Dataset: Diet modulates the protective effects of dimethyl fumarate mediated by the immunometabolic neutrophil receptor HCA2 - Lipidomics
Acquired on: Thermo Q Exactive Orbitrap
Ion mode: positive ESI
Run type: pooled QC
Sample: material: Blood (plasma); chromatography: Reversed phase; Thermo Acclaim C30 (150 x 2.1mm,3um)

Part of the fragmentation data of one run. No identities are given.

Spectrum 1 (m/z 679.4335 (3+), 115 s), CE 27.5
{[247.8466]=3 [249.7661]=3 [360.5810]=3 [679.4408]=100 [712.5131]=4 [980.1461]=4 [1113.8345]=4}

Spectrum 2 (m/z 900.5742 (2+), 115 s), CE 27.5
{[133.0858]=100 [196.4281]=42 [292.3965]=53 [307.2627]=88 [323.2586]=52 [355.6978]=68 [448.6446]=54 [451.1411]=60 [510.0955]=67 [663.7042]=69 [1110.0056]=67 [1705.1890]=80}

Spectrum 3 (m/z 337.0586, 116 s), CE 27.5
{[91.9517]=3 [132.0038]=5 [138.0530]=3 [141.0358]=2 [146.0198]=2 [181.2093]=2 [203.0782]=8 [204.0251]=22 [221.0882]=4 [233.0513]=5 [247.0673]=7 [279.0579]=10 [282.1358]=2 [337.0627]=100}

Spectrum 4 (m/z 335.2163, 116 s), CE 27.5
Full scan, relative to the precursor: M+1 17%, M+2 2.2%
{[91.9487]=1 [91.9549]=1 [335.2201]=100}

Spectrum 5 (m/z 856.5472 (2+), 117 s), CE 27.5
{[131.0703]=21 [133.0858]=97 [142.8198]=22 [146.7236]=20 [152.1311]=23 [225.0198]=25 [307.2652]=100 [309.2770]=32 [313.8380]=29 [366.4000]=32 [406.0428]=28 [1485.6135]=44 [1593.6754]=39 [1702.4276]=57}

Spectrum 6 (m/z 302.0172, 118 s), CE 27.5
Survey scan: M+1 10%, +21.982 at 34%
{[65.0829]=21 [70.0654]=21 [91.9533]=24 [112.0997]=100 [186.8224]=18 [217.0278]=31 [232.7576]=22 [294.3499]=21}

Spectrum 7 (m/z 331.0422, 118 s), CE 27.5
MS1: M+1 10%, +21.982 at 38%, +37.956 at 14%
{[116.9026]=42 [161.0316]=46 [219.7760]=50 [225.0555]=100 [243.0667]=58 [268.2150]=52 [275.7849]=45 [287.0560]=94 [301.1194]=50 [305.0676]=59 [322.8266]=48}

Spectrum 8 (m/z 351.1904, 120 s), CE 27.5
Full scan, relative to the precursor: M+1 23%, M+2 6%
{[91.9503]=100 [235.0388]=56}

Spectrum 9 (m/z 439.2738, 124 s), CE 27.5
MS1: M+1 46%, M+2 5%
{[91.9515]=2 [219.1750]=100 [221.1114]=30 [439.2793]=9}

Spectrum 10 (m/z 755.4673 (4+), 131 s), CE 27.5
{[272.5130]=7 [288.3568]=8 [306.6611]=7 [309.2796]=7 [330.8106]=8 [490.2040]=8 [530.3016]=9 [539.0764]=8 [718.6139]=10 [755.4731]=100 [1460.0388]=10 [1627.3684]=13}

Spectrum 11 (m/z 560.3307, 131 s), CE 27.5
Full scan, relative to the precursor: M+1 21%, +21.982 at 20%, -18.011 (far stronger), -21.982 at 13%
{[91.9531]=34 [104.1073]=95 [163.8827]=11 [167.9532]=11 [184.0741]=100 [245.2523]=9 [390.9185]=11}

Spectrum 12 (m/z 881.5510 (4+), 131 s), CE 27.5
{[309.2807]=100 [448.9264]=59 [567.3516]=60 [710.4081]=57 [945.1964]=72 [1117.7629]=70 [1271.5828]=83 [1529.1895]=66 [1785.4915]=86 [1785.9586]=79 [2410.1782]=83}

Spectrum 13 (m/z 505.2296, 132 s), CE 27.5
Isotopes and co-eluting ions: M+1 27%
{[50.9073]=28 [91.9506]=100 [136.9452]=37 [188.7970]=40 [505.2340]=74}

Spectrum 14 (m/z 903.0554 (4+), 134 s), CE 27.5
{[247.7397]=42 [309.2786]=100 [431.2466]=48 [465.5208]=44 [924.2170]=54 [3080.3074]=68 [3382.1873]=60}

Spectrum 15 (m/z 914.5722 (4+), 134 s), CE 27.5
{[263.4537]=33 [283.1766]=36 [307.2647]=44 [309.2802]=100 [311.7870]=28 [314.6624]=29 [327.2050]=38 [337.4558]=26 [727.9340]=35 [980.2131]=38 [2959.3301]=45}

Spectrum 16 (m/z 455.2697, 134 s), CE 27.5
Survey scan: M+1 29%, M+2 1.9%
{[120.0812]=24 [219.1750]=100 [237.1061]=18 [455.2736]=10}

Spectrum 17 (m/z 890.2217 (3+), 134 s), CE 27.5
{[203.5330]=52 [252.1723]=56 [281.2483]=100 [303.4216]=55 [309.2805]=73 [383.0913]=69 [492.9535]=76 [1226.5327]=88}

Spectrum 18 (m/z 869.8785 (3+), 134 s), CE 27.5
{[243.1220]=32 [249.1946]=31 [254.3258]=35 [309.2809]=100 [460.7686]=39 [500.7574]=52 [510.4697]=42 [533.9816]=39}

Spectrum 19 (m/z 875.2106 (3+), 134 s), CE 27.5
{[281.2487]=100 [309.2795]=54 [451.9106]=45 [561.2758]=48 [682.8207]=48 [1336.4958]=52 [1772.6849]=60 [1849.5286]=55}

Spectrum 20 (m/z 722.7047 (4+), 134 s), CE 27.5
{[296.3768]=54 [347.3436]=70 [998.4869]=88 [1876.4299]=100 [2783.2698]=96}

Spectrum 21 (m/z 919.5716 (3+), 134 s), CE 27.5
{[281.2484]=100 [308.5958]=67 [309.2802]=94 [420.0877]=64 [476.1715]=69 [1803.1741]=91}

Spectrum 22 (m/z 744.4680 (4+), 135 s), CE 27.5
{[266.2300]=55 [357.6391]=58 [403.2101]=64 [645.7816]=77 [669.3484]=70 [765.8359]=80 [1241.1187]=84 [1529.3774]=92 [2117.0474]=100 [2172.2610]=98}

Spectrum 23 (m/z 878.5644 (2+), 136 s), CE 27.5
{[130.1203]=13 [133.0859]=100 [139.8175]=15 [152.0551]=17 [155.0706]=19 [177.1125]=22 [177.6478]=25 [194.8178]=20 [262.0691]=20 [309.2785]=50 [325.2751]=59 [345.7552]=23 [500.9001]=26 [1389.3700]=33 [1567.8928]=37}

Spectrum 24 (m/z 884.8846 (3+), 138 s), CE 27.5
{[184.0737]=32 [212.1737]=22 [221.1396]=29 [301.9025]=22 [307.2647]=69 [309.2794]=100 [470.0309]=29 [481.2296]=30 [499.3810]=26 [518.3263]=48 [888.7050]=31 [1031.0911]=34}

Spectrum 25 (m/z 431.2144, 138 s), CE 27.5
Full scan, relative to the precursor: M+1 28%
{[56.9672]=3 [91.9502]=7 [146.9822]=52 [285.2433]=30 [359.9519]=4 [420.2238]=4 [431.2184]=100}

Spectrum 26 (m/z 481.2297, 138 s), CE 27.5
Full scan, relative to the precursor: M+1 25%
{[91.9505]=86 [91.9556]=24 [146.9828]=67 [184.0752]=44 [231.9631]=18 [262.8686]=20 [481.2328]=100}

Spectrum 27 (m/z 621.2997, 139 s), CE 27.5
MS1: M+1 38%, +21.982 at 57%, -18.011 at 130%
{[50.9469]=23 [87.0908]=26 [91.9528]=55 [129.0544]=34 [269.2270]=99 [287.2375]=53 [361.2740]=100 [418.9327]=35 [424.7223]=35 [454.2135]=29 [532.6517]=28 [542.5223]=28}

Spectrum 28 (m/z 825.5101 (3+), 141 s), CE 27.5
{[177.1121]=97 [281.2479]=51 [307.2647]=90 [309.2795]=100 [325.3310]=40 [347.9099]=46 [910.1904]=60 [913.2262]=59 [1045.7021]=57 [1114.2684]=64 [2217.1780]=69}

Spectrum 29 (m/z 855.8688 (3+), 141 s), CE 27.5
{[177.1129]=36 [186.3141]=13 [239.1497]=17 [258.1646]=16 [281.2466]=28 [283.1771]=17 [307.2625]=42 [309.2795]=100 [310.2832]=28 [327.2020]=25 [328.2088]=19 [329.1348]=20 [360.0322]=18 [373.5020]=17 [496.4654]=21 [580.1410]=19 [728.5119]=20 [897.3600]=19}

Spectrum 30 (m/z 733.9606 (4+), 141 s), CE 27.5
{[207.2260]=56 [208.3085]=60 [243.1900]=57 [266.3363]=72 [288.7536]=80 [338.5691]=80 [899.6108]=90 [1049.2640]=100 [1359.9272]=100}

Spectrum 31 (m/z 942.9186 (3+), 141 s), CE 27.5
{[223.0704]=61 [278.1565]=63 [307.2645]=100 [404.3527]=73 [419.3036]=60 [421.2587]=61 [475.6003]=61 [490.5160]=71 [598.6342]=76 [708.8131]=70 [778.8785]=72 [1524.8666]=84 [1799.8604]=80 [2271.9570]=100}

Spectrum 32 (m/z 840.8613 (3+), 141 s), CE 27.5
{[175.0966]=19 [177.1127]=42 [190.7389]=13 [226.4149]=14 [253.0840]=16 [281.2520]=18 [307.2646]=34 [309.2480]=17 [309.2776]=100 [309.6884]=18 [381.5351]=22 [390.8944]=23 [508.9070]=26 [577.7112]=23 [745.2938]=25 [926.5670]=21 [1216.6982]=25}

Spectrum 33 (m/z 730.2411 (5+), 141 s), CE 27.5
{[270.6609]=34 [296.3285]=33 [307.2634]=64 [309.2810]=100 [376.3167]=36 [387.8712]=40 [392.3629]=42 [1477.5992]=49 [1560.0497]=53 [2536.8574]=54}

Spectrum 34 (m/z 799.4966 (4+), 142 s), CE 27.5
{[229.1744]=28 [250.9245]=38 [307.2636]=45 [309.2788]=100 [419.3878]=36 [545.3387]=37 [646.5164]=44 [712.8050]=40 [2585.5415]=55 [2586.3767]=51}

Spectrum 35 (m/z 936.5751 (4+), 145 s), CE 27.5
{[287.1514]=17 [307.2627]=20 [309.2788]=100 [468.3110]=22 [485.6078]=19 [508.9204]=23 [533.8641]=21 [568.3481]=26 [569.3436]=47 [1069.3505]=23 [1587.8932]=24 [2082.6482]=34 [2216.7825]=26 [2242.4553]=28 [3729.8809]=31}

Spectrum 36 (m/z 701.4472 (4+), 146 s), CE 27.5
{[224.3574]=56 [243.6214]=53 [309.2804]=100 [372.5868]=63 [401.4943]=64 [440.1297]=73 [599.2905]=78 [644.4457]=77 [1622.7960]=85 [2088.4070]=91}

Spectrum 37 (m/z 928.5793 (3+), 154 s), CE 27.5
{[239.1494]=15 [262.1308]=17 [282.3340]=15 [307.2628]=78 [308.2681]=29 [309.2787]=100 [310.2836]=16 [361.3160]=19 [428.8119]=16 [447.3796]=20 [448.8653]=18 [818.2704]=18 [1608.1179]=25 [2137.2422]=25 [2517.3198]=26}

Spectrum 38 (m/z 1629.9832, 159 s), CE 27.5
{[114.5091]=7 [115.9176]=7 [121.9614]=8 [126.4889]=7 [139.0892]=7 [146.9821]=9 [176.3723]=9 [179.2397]=12 [201.0477]=12 [217.3974]=11 [445.0197]=12 [483.2520]=57 [484.2529]=27 [507.2498]=100 [508.2542]=25 [542.3251]=43 [566.3224]=37 [567.3292]=18 [950.9189]=17}

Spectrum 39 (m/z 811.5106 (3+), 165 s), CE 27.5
{[175.0970]=7 [177.1126]=28 [195.1229]=4 [199.0966]=6 [221.1387]=4 [239.1493]=8 [243.1224]=4 [283.1762]=8 [283.2627]=7 [287.1496]=4 [307.2643]=8 [309.2794]=100 [310.2830]=17 [327.2029]=7 [371.2292]=5 [419.2287]=4 [459.2831]=6 [463.2532]=4 [551.3088]=4 [1230.0481]=4 [1306.0286]=3 [2223.0442]=4}

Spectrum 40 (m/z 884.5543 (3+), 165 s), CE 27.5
{[195.1223]=6 [199.0970]=5 [239.1496]=8 [243.1241]=5 [283.1758]=13 [287.1506]=5 [307.2641]=24 [308.2675]=6 [309.2791]=100 [310.2824]=14 [327.2027]=9 [331.1767]=6 [371.2286]=5 [375.2023]=7 [415.2519]=4 [459.2847]=4 [635.9073]=5 [666.0902]=5 [882.2830]=5 [1132.0709]=5 [1433.5228]=5 [2138.0515]=5}

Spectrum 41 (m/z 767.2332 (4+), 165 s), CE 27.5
{[221.1390]=7 [239.1489]=6 [258.1529]=3 [283.1754]=7 [283.2643]=9 [287.1498]=4 [307.2649]=6 [309.2794]=100 [309.9313]=3 [310.2832]=13 [327.2018]=7 [331.1766]=3 [352.8307]=3 [371.2281]=5 [415.2565]=7 [425.4650]=3 [591.3668]=4 [772.4211]=4 [959.5706]=4 [982.9862]=4 [1269.9436]=4 [2253.7126]=5}

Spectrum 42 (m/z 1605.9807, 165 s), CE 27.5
{[121.5790]=7 [146.9819]=15 [195.0818]=9 [212.9203]=11 [246.7310]=11 [338.9001]=12 [408.6643]=16 [483.2504]=100 [484.2542]=19 [507.2506]=39 [542.3243]=61 [543.3301]=24 [566.3223]=24 [1012.6915]=15 [1394.9828]=17}

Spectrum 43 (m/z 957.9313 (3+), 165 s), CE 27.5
{[197.0483]=4 [239.1501]=5 [243.1250]=4 [282.8892]=5 [283.1760]=6 [287.1518]=5 [307.2643]=20 [309.2793]=100 [310.2830]=7 [371.2290]=6 [375.2031]=7 [664.6644]=5 [753.6594]=6 [1229.9517]=6 [1236.5485]=7 [1757.5087]=7}

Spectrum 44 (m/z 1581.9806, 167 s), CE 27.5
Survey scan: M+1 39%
{[140.2897]=5 [146.9812]=5 [184.3939]=6 [202.9831]=5 [222.2174]=6 [483.2498]=100 [484.2560]=23 [498.3628]=7 [542.3254]=65 [543.3280]=19 [892.8124]=8}

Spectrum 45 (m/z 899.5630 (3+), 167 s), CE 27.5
{[195.1234]=4 [199.0966]=2 [221.1377]=3 [239.1501]=6 [283.1759]=8 [283.2646]=4 [287.1491]=4 [307.2636]=4 [308.2672]=3 [309.2794]=100 [310.2823]=16 [327.2017]=6 [331.1766]=4 [371.2284]=3 [375.2027]=3 [415.2563]=3 [419.2279]=4 [459.2817]=4 [463.2589]=4 [551.3078]=2 [954.3998]=3 [1026.8123]=3}

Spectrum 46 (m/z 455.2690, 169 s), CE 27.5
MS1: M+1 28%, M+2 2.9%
{[57.0704]=3 [85.0525]=26 [90.0372]=5 [91.9530]=4 [119.0732]=4 [120.0812]=32 [121.0892]=4 [146.0605]=16 [152.0535]=15 [161.0708]=5 [163.1121]=4 [175.0870]=5 [176.0957]=6 [186.0921]=5 [189.1028]=15 [203.1185]=55 [235.0906]=84 [236.0984]=75 [237.1067]=7 [343.1469]=6 [399.2112]=100 [455.2726]=6}

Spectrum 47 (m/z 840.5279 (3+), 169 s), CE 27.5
{[175.0964]=6 [177.1129]=28 [195.1233]=5 [199.0967]=4 [239.1493]=7 [283.1758]=8 [283.2637]=6 [287.1482]=5 [307.2634]=13 [309.2796]=100 [310.2831]=13 [327.2039]=6 [331.1769]=6 [371.2291]=7 [375.2027]=3 [459.2860]=4 [939.9742]=4 [1313.6718]=4 [2016.6060]=4 [2201.9409]=4 [2326.9917]=4 [2439.5107]=4}

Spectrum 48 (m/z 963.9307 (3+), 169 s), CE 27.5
{[209.9441]=18 [211.8341]=19 [213.4826]=16 [219.7632]=17 [283.2641]=54 [309.2789]=100 [310.2845]=25 [509.7932]=25 [627.0239]=25 [635.0226]=25 [1037.3445]=29 [1355.6180]=30 [1519.2097]=28 [2136.2041]=32}

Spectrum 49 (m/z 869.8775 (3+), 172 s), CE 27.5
{[195.1228]=5 [199.0969]=4 [219.1226]=3 [221.1387]=5 [239.1493]=9 [243.1237]=3 [283.1766]=11 [287.1489]=5 [307.2628]=17 [308.2679]=2 [309.2794]=100 [310.2831]=11 [327.2027]=9 [331.1754]=4 [371.2295]=6 [375.2007]=4 [415.2582]=3 [419.2298]=3 [459.2824]=3 [463.2591]=4 [595.3380]=2 [1712.3845]=3}

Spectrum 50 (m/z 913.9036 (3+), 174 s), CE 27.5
{[195.1226]=3 [199.0971]=3 [221.1386]=4 [239.1494]=5 [243.1236]=4 [283.1754]=8 [283.2620]=2 [287.1511]=4 [307.2639]=16 [308.2669]=3 [309.2795]=100 [310.2827]=15 [327.2007]=5 [331.1767]=3 [371.2289]=5 [375.2035]=4 [415.2556]=3 [419.2292]=3 [459.2818]=2 [463.2559]=4 [503.3101]=2 [507.2800]=2}

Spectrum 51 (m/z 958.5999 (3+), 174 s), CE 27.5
{[199.0960]=3 [219.1233]=3 [221.1390]=5 [239.1496]=5 [269.1396]=2 [283.1748]=7 [307.2636]=12 [308.2678]=4 [309.2796]=100 [310.2825]=22 [327.2029]=6 [331.1765]=3 [353.3076]=2 [371.2300]=5 [375.2025]=4 [415.2555]=4 [419.2284]=4 [459.2881]=2 [463.2548]=4 [826.6441]=2 [1400.6415]=2 [2652.4993]=2}

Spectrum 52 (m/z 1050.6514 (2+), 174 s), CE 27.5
{[146.9814]=27 [177.1118]=7 [184.0739]=6 [266.7173]=7 [309.2806]=25 [313.2739]=17 [347.6700]=8 [395.5342]=9 [437.9425]=9 [459.2487]=85 [483.2508]=15 [495.4070]=8 [509.2648]=12 [518.3224]=100 [533.2668]=34 [542.3260]=13 [592.3426]=11 [778.7557]=11 [804.4403]=10 [1444.3074]=13 [1609.2979]=11 [1618.6461]=12}

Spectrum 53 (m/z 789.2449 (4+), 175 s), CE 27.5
{[219.1236]=3 [221.1382]=5 [239.1490]=5 [243.1233]=3 [283.1770]=6 [283.2648]=7 [287.1505]=4 [309.2794]=100 [310.2843]=16 [327.2016]=5 [331.1754]=3 [371.2287]=5 [415.2553]=4 [419.2264]=4 [486.9504]=2 [659.9067]=2 [925.0708]=3 [1004.4052]=3 [1243.6855]=3 [1332.6085]=3 [2142.9214]=4 [2798.5107]=4}

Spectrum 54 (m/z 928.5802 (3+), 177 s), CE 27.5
{[195.1228]=3 [221.1387]=4 [239.1497]=3 [243.1230]=2 [283.1755]=5 [287.1497]=3 [309.2795]=100 [310.2829]=15 [327.2018]=6 [331.1762]=3 [371.2287]=4 [375.2033]=3 [415.2561]=3 [419.2305]=3 [459.2824]=2 [463.2585]=3 [507.2809]=2}

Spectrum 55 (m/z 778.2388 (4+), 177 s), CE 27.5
{[221.1394]=4 [239.1496]=5 [243.1237]=3 [283.1758]=5 [283.2626]=4 [287.1515]=3 [309.2795]=100 [310.2827]=14 [327.2019]=6 [371.2291]=3 [375.2001]=3 [415.2544]=3 [419.2272]=4 [459.2816]=4 [507.2823]=2 [547.3459]=2 [577.7731]=2 [848.7679]=3 [1163.9808]=3 [1310.4661]=3 [1351.9945]=3 [1825.9335]=3}

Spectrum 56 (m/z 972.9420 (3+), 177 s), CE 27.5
{[221.1385]=2 [239.1492]=3 [283.1762]=4 [309.2795]=100 [310.2823]=18 [327.2020]=6 [371.2269]=4 [375.2039]=3 [414.4236]=2 [415.2576]=2 [463.2548]=2 [519.3250]=3 [1672.8569]=2}

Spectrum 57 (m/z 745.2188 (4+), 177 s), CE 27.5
{[221.1384]=4 [239.1494]=5 [243.1240]=2 [265.2541]=4 [283.1761]=8 [283.2639]=8 [287.1488]=3 [309.2795]=100 [310.2839]=17 [327.2026]=8 [331.1744]=3 [415.2556]=4 [419.2305]=4 [459.2803]=3 [503.3131]=4 [507.2755]=2 [697.6539]=2 [2566.3259]=3}

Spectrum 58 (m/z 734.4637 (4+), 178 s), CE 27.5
{[201.1120]=2 [221.1389]=4 [239.1486]=3 [283.1767]=4 [283.2630]=11 [287.1508]=4 [307.2670]=2 [309.2797]=100 [310.2834]=20 [327.2035]=4 [331.1778]=3 [333.7792]=3 [371.2287]=4 [375.2007]=3 [415.2523]=4 [419.2293]=4 [459.2778]=3 [690.9407]=3 [2113.2029]=4}

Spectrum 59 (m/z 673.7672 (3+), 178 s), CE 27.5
{[149.1330]=9 [152.7924]=10 [155.0707]=12 [161.5796]=12 [163.6356]=9 [177.1120]=45 [187.2020]=10 [211.6903]=12 [302.7587]=13 [307.2642]=100 [308.2678]=28 [309.2792]=33 [1005.8619]=17}

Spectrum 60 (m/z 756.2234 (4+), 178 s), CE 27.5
{[221.1395]=4 [239.1499]=4 [243.1260]=3 [265.2557]=3 [283.1769]=6 [283.2649]=2 [287.1506]=3 [309.2796]=100 [310.2824]=15 [327.2041]=8 [331.1768]=4 [371.2308]=6 [375.2061]=2 [415.2518]=3 [441.8539]=2 [463.2600]=4 [503.3080]=2 [505.4387]=2 [507.2904]=2 [615.2454]=2}

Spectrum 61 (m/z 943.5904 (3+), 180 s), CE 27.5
{[195.1226]=3 [199.0971]=2 [221.1389]=3 [239.1499]=4 [243.1233]=2 [283.1748]=6 [287.1498]=2 [309.2795]=100 [310.2831]=12 [327.2016]=5 [371.2281]=5 [375.2022]=3 [415.2551]=3 [419.2296]=3 [459.2824]=2 [463.2551]=3 [507.2837]=3}

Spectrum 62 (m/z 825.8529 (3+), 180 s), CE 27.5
{[175.0963]=4 [177.1127]=27 [195.1235]=5 [199.0964]=4 [221.1389]=4 [239.1492]=8 [243.1234]=5 [283.1761]=8 [283.2637]=5 [287.1497]=5 [307.2637]=22 [308.2668]=6 [309.2795]=100 [310.2829]=15 [327.2026]=7 [331.1753]=5 [371.2292]=5 [375.2017]=5 [415.2566]=2 [419.2296]=5 [459.2849]=3 [463.2564]=4}

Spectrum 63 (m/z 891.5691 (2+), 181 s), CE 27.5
{[131.0704]=11 [133.0863]=91 [137.0595]=6 [155.0702]=8 [177.1132]=27 [184.0732]=7 [239.1491]=9 [283.1757]=11 [283.2638]=46 [284.2675]=7 [287.1496]=6 [307.2640]=100 [307.2973]=7 [309.2793]=18 [327.2019]=6 [333.2811]=5 [351.2883]=6 [375.2028]=7 [463.2567]=6 [507.2841]=5 [546.3535]=5 [1739.1440]=7}
